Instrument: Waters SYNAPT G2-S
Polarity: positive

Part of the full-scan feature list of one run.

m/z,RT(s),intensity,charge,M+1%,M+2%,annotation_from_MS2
231.138,220,1.7e3,-,-,-,
471.217,224,2.4e3,-,-,-,
130.065,224,2.0e3,-,-,-,
393.209,224,1.7e3,-,-,-,
383.131,227,1.5e4,1,15,-,
326.196,227,4.9e3,-,-,-,
113.987,227,2.0e3,-,-,-,
207.101,227,2.0e3,1,19,-,
185.115,232,1.3e4,-,-,-,
483.147,232,7.9e3,-,-,-,
449.141,232,5.2e3,-,-,-,
481.131,232,3.6e3,-,-,-,
233.117,232,2.3e3,-,-,-,
407.133,232,2.3e3,-,-,-,
251.125,232,1.7e3,-,-,-,
425.144,235,6.2e3,1,24,-,
425.179,235,4.2e3,-,-,-,
354.227,235,2.4e3,-,-,-,
199.181,235,2.2e3,-,-,-,
443.154,235,2.2e3,-,-,-,
191.144,235,1.8e3,-,-,-,
113.964,240,3.3e3,-,-,-,
369.152,244,2.7e4,1,17,-,
265.105,244,4.4e3,1,15,-,
509.162,248,2.7e4,-,-,-,
333.130,248,3.9e3,-,-,-,
227.060,248,3.4e3,-,-,-,
451.194,248,2.8e3,-,-,-,
523.271,252,3.1e3,2,52,-,
409.147,255,3.3e3,-,-,-,
221.079,255,2.0e3,-,-,-,
369.152,260,1.0e6,1,15,2,C16H26NaO8+
293.147,260,6.6e5,1,12,2,
271.165,260,2.2e5,-,-,-,
311.149,260,1.0e5,1,16,-,C16H23O6+
130.050,260,4.2e4,-,-,-,
385.123,260,3.2e4,-,-,-,
135.117,260,2.8e4,-,-,-,
265.143,260,2.7e4,-,-,-,
193.062,260,2.3e4,-,-,-,
